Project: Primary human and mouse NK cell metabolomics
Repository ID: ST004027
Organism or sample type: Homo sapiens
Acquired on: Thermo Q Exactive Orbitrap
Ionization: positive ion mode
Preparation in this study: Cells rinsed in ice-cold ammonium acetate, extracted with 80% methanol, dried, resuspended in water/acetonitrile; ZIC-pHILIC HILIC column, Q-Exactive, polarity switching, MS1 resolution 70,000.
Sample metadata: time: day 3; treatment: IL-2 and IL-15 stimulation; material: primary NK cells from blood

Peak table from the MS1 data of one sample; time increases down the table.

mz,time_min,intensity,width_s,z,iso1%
125.096,23.03,4.4e4,16,-,-
163.111,23.03,4.4e4,13,-,-
199.169,23.03,4.3e4,19,-,-
242.175,23.03,4.3e4,9,-,-
216.159,23.03,4.3e4,16,-,-
81.070,23.03,4.2e4,9,-,-
135.080,23.03,4.1e4,13,-,-
368.315,23.03,4.0e4,9,-,-
128.107,23.03,4.0e4,16,-,-
199.144,23.03,3.9e4,13,-,-
294.206,23.03,3.9e4,16,-,-
177.054,23.03,3.9e4,13,-,-
233.190,23.03,3.9e4,13,-,-
242.211,23.03,3.8e4,13,-,-
229.180,23.03,3.7e4,9,-,-
197.128,23.03,3.7e4,19,-,-
105.070,23.03,3.6e4,16,-,-
255.206,23.03,3.5e4,16,-,-
153.127,23.03,3.5e4,16,-,-
261.159,23.03,3.4e4,13,-,-
165.127,23.03,3.4e4,9,-,-
151.112,23.03,3.4e4,19,-,-
181.122,23.03,3.3e4,13,-,-
107.071,23.03,3.2e4,19,-,-
151.148,23.03,3.2e4,9,-,-
406.221,23.03,3.1e4,19,-,-
179.143,23.03,3.0e4,9,-,-
237.184,23.03,3.0e4,13,-,-
139.112,23.03,2.9e4,23,-,-
107.049,23.03,2.8e4,13,-,-
432.237,23.03,2.8e4,20,-,-
195.138,23.03,2.7e4,20,-,-
127.112,23.03,2.7e4,26,-,-
151.096,23.03,2.4e4,16,-,-
169.122,23.03,2.4e4,20,-,-
195.123,23.03,2.4e4,19,-,-
97.102,23.03,2.3e4,19,-,-
180.102,23.03,2.3e4,23,-,-
137.132,23.03,2.3e4,16,-,-
167.106,23.03,2.2e4,16,-,-
161.132,23.03,2.2e4,13,-,-
145.101,23.03,2.1e4,13,-,-
248.200,23.03,2.0e4,13,-,-
186.149,23.03,1.9e4,16,-,-
223.169,23.03,1.8e4,30,-,-
336.180,23.03,1.7e4,23,-,-
129.091,23.03,1.7e4,33,-,-
167.143,23.03,1.6e4,33,-,-
215.164,23.03,1.6e4,23,-,-
99.081,23.03,1.5e4,23,-,-
113.096,23.03,1.5e4,37,-,-
85.065,23.03,1.3e4,26,-,-
253.216,23.03,1.3e4,16,-,-
195.174,23.03,1.2e4,16,-,-
185.153,23.03,1.2e4,29,-,-
237.196,23.08,1.3e5,13,-,-
238.180,23.08,1.2e5,13,-,-
334.310,23.08,1.2e5,13,-,-
95.086,23.08,1.1e5,20,-,-
303.304,23.08,1.1e5,10,-,-
247.180,23.08,1.1e5,10,-,-
254.247,23.08,1.1e5,13,-,-
84.584,23.08,9.5e4,10,-,-
158.154,23.08,9.2e4,16,-,-
228.232,23.08,8.8e4,13,-,-
170.154,23.08,8.6e4,13,-,-
226.216,23.08,8.6e4,13,-,-
319.298,23.08,7.9e4,13,-,-
118.065,23.08,7.9e4,13,-,-
210.185,23.08,7.4e4,16,-,-
308.294,23.08,7.4e4,13,-,-
240.232,23.08,7.1e4,13,-,-
284.294,23.08,6.8e4,10,-,-
355.367,23.08,6.4e4,10,-,-
212.201,23.08,6.1e4,13,-,-
324.326,23.08,5.7e4,10,-,-
220.169,23.08,5.7e4,10,-,-
222.185,23.08,5.5e4,10,-,-
268.263,23.08,5.4e4,10,-,-
172.169,23.08,5.4e4,16,-,-
278.247,23.08,5.4e4,16,-,-
133.101,23.08,5.3e4,16,-,-
184.169,23.08,5.2e4,13,-,-
71.085,23.08,5.2e4,10,-,-
142.123,23.08,5.1e4,13,-,-
156.138,23.08,5.0e4,13,-,-
219.174,23.08,4.7e4,19,-,-
293.284,23.08,4.6e4,10,-,-
83.085,23.08,4.6e4,13,-,-
186.185,23.08,4.6e4,13,-,-
196.169,23.08,4.0e4,13,-,-
125.071,23.08,3.9e4,20,-,-
280.169,23.08,3.5e4,13,-,-
168.138,23.08,2.9e4,16,-,-
374.902,23.08,2.9e4,23,-,-
191.179,23.08,2.8e4,13,-,-
154.122,23.08,2.8e4,20,-,-
268.104,23.08,2.6e4,26,-,-
209.059,23.08,2.5e4,10,-,-
274.164,23.08,2.5e4,16,-,-
152.107,23.08,2.2e4,13,-,-
71.084,23.08,2.2e4,10,-,-
178.122,23.08,2.0e4,13,-,-
182.117,23.08,2.0e4,20,-,-
275.175,23.08,2.0e4,13,-,-
225.196,23.08,1.8e4,20,-,-
222.076,23.08,1.7e4,16,-,-
165.102,23.08,1.6e4,17,-,-
183.101,23.08,1.6e4,20,-,-
138.055,23.08,1.5e4,23,-,-
256.983,23.08,1.4e4,29,-,-
98.060,23.08,1.2e4,29,-,-
143.039,23.14,1.1e5,20,-,-
122.096,23.14,3.7e4,17,-,-
144.138,23.14,2.5e4,16,-,-
169.133,23.14,2.3e4,20,-,-
352.920,23.14,1.3e4,77,-,-
351.937,23.14,9.1e3,262,-,-
150.077,23.14,8.8e3,150,-,-
88.076,23.19,1.1e5,184,-,-
146.980,23.19,9.8e4,34,-,-
368.388,23.19,6.7e4,17,-,-
103.956,23.19,2.6e4,27,-,-
152.056,23.19,2.3e4,46,-,-
198.001,23.19,2.1e4,307,-,-
179.990,23.19,1.9e4,40,-,-
113.071,23.19,1.5e4,43,-,-
285.290,23.19,1.2e4,24,-,-
680.479,23.25,9.2e4,23,1,48
112.087,23.25,7.0e4,44,-,-
121.966,23.25,3.1e4,34,-,-
274.273,23.25,3.0e4,10,-,-
313.321,23.25,2.4e4,24,-,-
158.096,23.25,1.9e4,13,-,-
123.964,23.25,1.5e4,34,-,-
257.967,23.25,1.2e4,24,-,-
311.944,23.25,9.8e3,20,-,-
83.086,23.25,6.9e3,31,-,-
117.960,23.25,5.8e3,106,-,-
246.242,23.31,4.4e4,14,-,-
218.211,23.31,2.3e4,17,-,-
178.986,23.31,1.5e4,81,-,-
195.113,23.31,1.4e4,14,-,-
122.060,23.31,1.3e4,36,-,-
194.997,23.31,8.3e3,106,-,-
662.499,23.31,7.8e3,17,-,-
90.055,23.31,7.4e3,82,-,-
647.457,23.36,1.4e4,31,1,49
147.091,23.36,1.3e4,17,-,-
396.915,23.36,8.0e3,82,-,-
216.066,23.42,2.3e4,122,-,-
319.504,23.42,9.7e3,44,-,-
165.991,23.48,1.3e4,119,-,-
165.091,23.48,3.7e3,41,-,-
207.017,23.53,9.9e3,71,-,-
579.533,23.53,7.8e3,37,-,-
614.570,23.53,7.5e3,44,-,-
180.981,23.53,6.6e3,81,-,-
156.990,23.53,4.7e3,41,-,-
108.045,23.53,4.4e3,31,-,-
209.013,23.53,3.5e3,44,-,-
193.002,23.59,2.2e4,105,-,-
148.060,23.59,1.2e4,82,-,-
313.284,23.59,7.9e3,20,-,-
619.525,23.59,7.6e3,41,-,-
246.133,23.59,3.4e3,24,-,-
147.076,23.64,2.8e4,115,-,-
191.968,23.64,4.4e3,75,-,-
196.096,23.70,4.2e3,48,-,-
112.108,23.76,1.7e4,41,-,-
383.127,23.76,3.9e3,17,-,-
132.102,23.76,3.3e3,65,-,-
413.012,23.82,3.2e4,51,1,19
446.999,23.82,4.1e3,31,-,-
324.325,23.87,5.1e3,78,-,-
83.086,23.87,4.6e3,24,-,-
206.089,23.87,3.4e3,78,-,-
647.556,23.93,5.3e3,34,-,-
233.189,23.99,9.2e3,37,-,-
642.601,23.99,5.9e3,44,-,-
299.305,23.99,5.0e3,98,-,-
387.161,24.04,6.0e3,82,-,-
361.326,24.04,5.1e3,20,-,-
101.071,24.04,5.1e3,185,-,-
152.107,24.04,4.6e3,24,-,-
340.320,24.04,4.5e3,65,-,-
607.564,24.04,4.0e3,51,-,-
87.056,24.04,3.8e3,34,-,-
209.177,24.04,3.7e3,58,-,-
79.022,24.10,6.4e4,13,-,-
166.097,24.10,4.9e3,78,-,-
361.145,24.10,3.7e3,27,-,-
271.226,24.10,3.4e3,21,-,-
212.081,24.15,5.2e3,27,-,-
224.164,24.15,4.2e3,95,-,-
155.081,24.15,3.5e3,21,-,-
112.108,24.21,2.6e4,41,-,-
391.283,24.21,7.2e3,248,-,-
445.119,24.21,3.6e3,24,-,-
382.876,24.27,5.5e3,195,-,-
83.086,24.27,5.1e3,41,-,-
300.927,24.27,4.7e3,158,-,-
71.085,24.27,3.3e3,37,-,-
195.113,24.32,3.2e3,37,-,-
181.086,24.38,4.1e3,44,-,-
113.118,24.44,6.4e3,85,-,-
327.336,24.44,4.2e3,41,-,-
212.080,24.49,7.3e3,20,-,-
431.339,24.49,5.2e3,47,-,-
253.216,24.49,4.0e3,77,-,-
143.070,24.49,3.5e3,27,-,-
83.086,24.55,4.4e3,31,-,-
250.987,24.55,4.1e3,91,-,-
319.299,24.61,5.6e3,122,-,-
166.122,24.61,3.7e3,61,-,-
129.139,24.61,3.5e3,68,-,-
272.221,24.61,3.4e3,20,-,-
316.068,24.66,3.6e3,61,-,-
318.169,24.66,3.2e3,34,-,-
212.081,24.72,7.3e3,30,-,-
169.097,24.72,5.4e3,37,-,-
99.092,24.72,4.1e3,31,-,-
71.085,24.72,3.8e3,67,-,-
209.128,24.72,3.5e3,24,-,-
127.123,24.78,4.5e3,165,-,-
103.087,24.78,4.1e3,34,-,-
97.076,24.78,3.6e3,34,-,-
133.086,24.78,3.3e3,31,-,-
153.066,24.78,3.3e3,58,-,-
148.112,24.83,4.3e3,61,-,-
445.119,24.83,3.9e3,30,-,-
212.112,24.83,3.9e3,20,-,-
271.226,24.83,3.7e3,40,-,-
95.086,24.89,7.4e4,64,-,-
112.108,24.89,2.5e4,95,-,-
120.081,24.89,4.2e3,131,-,-
366.299,24.95,4.0e3,81,-,-
136.105,24.95,3.9e3,41,-,-
145.101,24.95,3.8e3,44,-,-
108.045,24.95,3.4e3,74,-,-
243.936,25.00,3.3e3,27,-,-
227.091,25.00,3.3e3,34,-,-
79.022,25.06,6.3e4,57,-,-
218.110,25.06,4.0e3,101,-,-
173.957,25.06,3.7e3,44,-,-
152.070,25.06,3.7e3,27,-,-
113.119,25.11,5.6e3,34,-,-
285.180,25.11,3.6e3,37,-,-
85.076,25.17,4.7e3,187,-,-
158.117,25.17,4.2e3,83,-,-
290.268,25.17,3.9e3,23,-,-
96.064,25.17,3.8e3,66,-,-
230.247,25.22,2.2e4,23,-,-
229.179,25.22,4.5e3,116,-,-
165.163,25.22,3.6e3,27,-,-
304.299,25.28,5.8e3,24,-,-
167.143,25.28,4.5e3,145,-,-
170.081,25.28,4.1e3,85,-,-
172.110,25.28,3.9e3,13,-,-
180.174,25.28,3.8e3,44,-,-
216.195,25.34,4.2e3,97,-,-
322.909,25.34,3.4e3,37,-,-
339.365,25.34,3.3e3,24,-,-
177.091,25.39,4.3e3,33,-,-
112.108,25.45,2.9e4,66,-,-
187.096,25.45,5.1e3,103,-,-
154.122,25.45,3.5e3,47,-,-
272.221,25.45,3.4e3,33,-,-
83.086,25.50,5.5e3,47,-,-
199.096,25.50,4.9e3,183,-,-
112.125,25.50,4.1e3,53,-,-
141.113,25.56,1.1e4,33,-,-
431.339,25.56,5.0e3,46,-,-
290.268,25.56,3.9e3,56,-,-
139.086,25.62,5.0e3,177,-,-
71.085,25.62,3.8e3,50,-,-
280.263,25.62,3.8e3,20,-,-
171.120,25.62,3.7e3,70,-,-
202.216,25.67,1.1e4,33,-,-
181.097,25.67,4.0e3,134,-,-
209.128,25.67,3.5e3,47,-,-
144.138,25.72,5.2e3,110,-,-
224.164,25.78,4.3e3,30,-,-
173.957,25.78,3.6e3,23,-,-
79.022,25.84,6.9e4,30,-,-
81.017,25.84,4.6e3,198,-,-
170.081,25.84,4.5e3,63,-,-
155.081,25.84,3.9e3,100,-,-
87.044,25.89,4.8e3,175,-,-
137.071,25.89,3.8e3,33,-,-
108.045,25.89,3.6e3,20,-,-
95.086,25.94,7.8e4,83,-,-
98.072,25.94,9.5e3,46,-,-
113.118,25.94,7.8e3,63,-,-
200.968,25.94,5.1e3,123,-,-
136.105,25.94,4.8e3,76,-,-
271.226,25.94,3.8e3,50,-,-
145.101,25.94,3.7e3,86,-,-
223.143,25.94,3.6e3,33,-,-
113.109,26.00,1.4e4,154,-,-
87.056,26.00,4.6e3,76,-,-
546.486,26.06,4.9e3,43,-,-
176.151,26.06,3.6e3,33,-,-
166.122,26.06,3.0e3,33,-,-
88.076,26.11,8.1e4,17,-,-
169.133,26.11,3.8e3,27,-,-
147.113,26.11,3.3e3,30,-,-
227.139,26.17,4.4e3,83,-,-
227.102,26.17,3.3e3,33,-,-
429.059,26.22,2.0e4,40,1,29
175.090,26.22,5.2e3,268,-,-
169.097,26.22,4.0e3,86,-,-
211.096,26.22,3.4e3,76,-,-
242.211,26.28,5.2e3,83,-,-
289.139,26.28,4.4e3,17,-,-
197.117,26.28,3.9e3,26,-,-
187.225,26.33,1.8e4,120,-,-
212.111,26.33,7.4e3,66,-,-
112.119,26.33,7.3e3,197,-,-
309.180,26.33,3.5e3,20,-,-
158.190,26.39,7.2e3,60,-,-
136.087,26.39,3.8e3,37,-,-
285.180,26.39,3.4e3,30,-,-
129.139,26.44,3.6e3,17,-,-
253.216,26.44,3.2e3,46,-,-
186.221,26.50,1.3e5,133,-,-
338.313,26.50,5.1e3,13,-,-
178.122,26.50,4.7e3,53,-,-
322.909,26.50,3.6e3,27,-,-
227.091,26.50,3.6e3,40,-,-
200.128,26.56,4.4e3,167,-,-
230.916,26.56,3.9e3,83,-,-
191.164,26.56,3.7e3,47,-,-
216.195,26.56,3.6e3,27,-,-
88.076,26.61,8.1e4,63,-,-
171.101,26.61,5.1e3,106,-,-
222.076,26.61,4.2e3,56,-,-
195.113,26.61,3.9e3,30,-,-
141.127,26.61,3.3e3,60,-,-
113.118,26.66,7.4e3,106,-,-
209.128,26.66,4.3e3,27,-,-
158.096,26.66,4.1e3,113,-,-
218.110,26.66,4.0e3,80,-,-
152.070,26.66,3.9e3,23,-,-
112.108,26.72,2.8e4,103,-,-
132.102,26.72,3.9e3,27,-,-
252.048,26.72,3.8e3,30,-,-
206.089,26.72,3.7e3,50,-,-
108.045,26.72,3.4e3,40,-,-
280.121,26.72,3.2e3,43,-,-
71.085,26.78,3.3e3,43,-,-
95.086,26.83,7.6e4,30,-,-
434.038,26.83,4.8e3,86,-,-
123.964,26.83,4.4e3,77,-,-
150.091,26.83,4.3e3,40,-,-
137.025,26.83,4.1e3,46,-,-
220.040,26.83,3.3e3,30,-,-
203.183,26.89,4.4e3,36,-,-
156.980,26.89,3.9e3,63,-,-
546.486,26.89,3.9e3,63,-,-
112.100,26.89,3.3e3,27,-,-
212.081,26.94,9.2e3,143,-,-
224.164,26.94,5.3e3,27,-,-
183.174,26.94,3.3e3,23,-,-
227.200,27.00,4.0e3,166,-,-
268.263,27.00,4.0e3,89,-,-
96.064,27.05,3.7e3,20,-,-
153.066,27.10,3.8e3,36,-,-
127.123,27.10,3.7e3,43,-,-
203.107,27.10,3.7e3,37,-,-
285.180,27.10,3.5e3,23,-,-
95.086,27.16,7.8e4,33,-,-
155.081,27.16,4.2e3,23,-,-
79.022,27.21,6.9e4,43,-,-
112.109,27.21,3.0e4,83,-,-
179.106,27.21,4.7e3,70,-,-
317.996,27.21,3.1e3,30,-,-
165.102,27.27,4.3e3,67,-,-
137.071,27.27,3.4e3,30,-,-
422.184,27.27,3.2e3,20,-,-
338.307,27.27,3.1e3,27,-,-
445.119,27.33,4.5e3,60,-,-
202.107,27.33,4.0e3,17,-,-
290.268,27.33,4.0e3,30,-,-
213.184,27.33,3.5e3,20,-,-
136.087,27.33,3.4e3,20,-,-
382.876,27.38,4.1e3,43,-,-
89.071,27.38,3.6e3,23,-,-
223.169,27.55,4.2e3,156,-,-
209.128,27.55,4.1e3,27,-,-
79.022,27.60,6.7e4,27,-,-
338.313,27.60,4.9e3,27,-,-
157.170,27.60,3.5e3,33,-,-
113.118,27.66,7.3e3,53,-,-
340.320,27.77,3.7e3,110,-,-
